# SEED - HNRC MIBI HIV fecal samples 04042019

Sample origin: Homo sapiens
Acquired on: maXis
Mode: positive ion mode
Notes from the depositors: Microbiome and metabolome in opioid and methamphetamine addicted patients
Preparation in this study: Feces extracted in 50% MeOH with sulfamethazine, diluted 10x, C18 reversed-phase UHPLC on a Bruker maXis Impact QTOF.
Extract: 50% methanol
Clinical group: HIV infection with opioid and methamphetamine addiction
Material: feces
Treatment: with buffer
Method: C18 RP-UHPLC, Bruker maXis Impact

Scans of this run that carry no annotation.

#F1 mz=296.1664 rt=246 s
mass: 96.0805 97.0863 106.0658 110.0609 111.0638 124.0773 125.0842 126.0885 132.0828 136.0772 148.0790 162.0932 164.0721 165.0742 166.0853 179.0997 180.1039 197.1075 209.1189 210.1217 211.1252 212.1303 213.1376 224.1350 225.1409 226.1469 269.1315 270.1374 271.1465 272.1478 279.1535 282.1419 283.1465 284.1530 285.1629 286.1673
RA: 12 4 4 43 3 100 46 9 5 33 3 4 45 3 3 3 10 4 2 5 31 12 3 6 17 7 13 13 16 3 2 9 16 6 74 11

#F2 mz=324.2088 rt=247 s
mass: 69.0717 86.0989 120.0840 144.1058 167.0775 168.0853 169.0896 170.0971
RA: 1 11 1 5 8 100 15 2

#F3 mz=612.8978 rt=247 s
mass: 73.0297 87.0475 89.0620 102.0698 124.0836 131.0740 133.0894 134.0926 144.0805 146.0974 155.1032 166.0946 175.1023 177.1172 188.1091 190.0882 202.0900 221.1445 265.1716 313.1611 321.1673 322.1739 325.1615 343.1755 344.1761 365.1576 366.1624 367.1683 381.1225 446.2549 489.2354 490.2452 491.2496 506.2163 569.3270 591.3317
RA: 2 4 41 11 11 3 78 4 14 4 8 9 5 39 3 2 8 11 2 11 11 3 10 11 3 100 22 4 3 3 2 21 6 3 4 3

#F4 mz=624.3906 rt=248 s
mass: 89.0623 124.0840 133.0893 144.0811 166.0949 177.1176 188.1084 221.1444 331.9628 351.9666 393.9818 413.9884 415.9837 456.0014 476.0062 478.0027 540.0213 541.0249 558.0330 622.0470
RA: 7 1 11 5 3 6 1 2 2 1 3 1 1 2 2 4 11 2 3 100

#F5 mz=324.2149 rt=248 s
mass: 86.1003 120.0862 144.1082 167.0809 168.0885 169.0929 170.1007
RA: 10 1 4 9 100 13 1

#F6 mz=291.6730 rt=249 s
mass: 70.9982 72.0845 91.0582 92.0619 98.0105 103.0582 105.0749 106.0773 115.0587 117.0752 118.0800 120.0857 128.0643 129.0742 131.0865 132.0861 136.0803 138.0429 139.0449 140.0405 141.0774 146.1009 155.0735 156.0558 160.1181 176.1146 181.0515 182.0564 183.0430 199.0618 250.1710 251.1744 268.1833 280.1238
RA: 3 5 18 2 5 1 6 1 2 17 2 19 1 12 2 2 1 100 3 3 1 3 2 2 5 2 27 3 1 2 56 10 3 2

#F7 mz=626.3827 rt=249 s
mass: 73.0318 80.0573 87.0476 89.0635 90.0667 102.0721 111.0786 117.0965 124.0859 129.1071 131.0764 133.0918 134.0959 144.0827 146.1007 155.1067 166.0979 168.1137 175.1009 177.1202 178.1245 188.1107 199.1368 221.1481 331.9678 457.0119 477.0163 478.0181 541.0331 542.0334 559.0474 622.0579 623.0620 624.0620 626.3777
RA: 3 6 7 32 2 15 2 4 16 2 4 66 4 7 6 8 3 4 3 24 2 2 2 3 2 2 2 2 6 2 2 3 84 24 100

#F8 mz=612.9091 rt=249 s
mass: 70.0668 73.0329 87.0477 89.0645 102.0730 110.0748 120.0867 124.0863 129.1074 132.0838 133.0919 134.0966 136.0839 144.0834 155.0334 155.1049 166.0970 177.1209 190.0930 221.1488 227.1196 265.1833 284.1479 285.1605 301.2049 313.1644 321.1697 365.1640 366.1707 367.1731 393.1778 446.2613 490.2539 533.3111 611.2921 611.3462
RA: 6 11 9 42 14 8 15 11 16 5 62 5 7 8 11 10 12 51 5 5 5 6 6 5 9 12 6 100 19 9 5 6 24 6 6 6

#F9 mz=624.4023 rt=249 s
mass: 89.0639 102.0722 124.0858 133.0919 177.1201 331.9683 393.9908 413.9963 415.9946 456.0094 476.0157 478.0120 540.0313 541.0311 558.0428 622.0583
RA: 3 1 1 5 1 1 2 2 2 2 3 4 12 2 4 100

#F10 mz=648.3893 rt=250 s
mass: 86.0999 87.0465 89.0636 102.0703 124.0860 129.1082 133.0913 134.0966 144.0820 146.0982 166.0961 177.1189 178.1241 188.1104 210.1249 221.1479 265.1758 331.1909 375.2139 611.3459 645.3810 645.8824 646.3779 646.8723 648.3902
RA: 1 1 8 1 1 1 12 1 7 1 3 9 1 2 1 3 1 1 1 1 2 1 1 1 100

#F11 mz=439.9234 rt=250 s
mass: 73.0304 80.0594 87.0488 89.0631 90.9804 102.0711 124.0859 131.0761 133.0909 134.0931 144.0829 166.0963 177.1205 221.1450 233.0832 277.1045 393.2233 419.2438 437.2538 437.9191 438.2531 439.9254
RA: 20 12 15 76 9 24 25 9 100 10 14 8 61 12 10 8 16 13 13 28 21 37

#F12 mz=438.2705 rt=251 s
mass: 73.0306 80.0556 87.0490 89.0636 90.0619 102.0715 124.0842 131.0747 133.0903 134.0947 144.0826 146.1001 159.1087 166.0946 174.0764 177.1179 233.0791 349.1940 375.2177 393.2274 435.2357
RA: 15 7 6 77 8 19 13 13 100 11 19 10 6 8 8 29 13 5 7 10 5
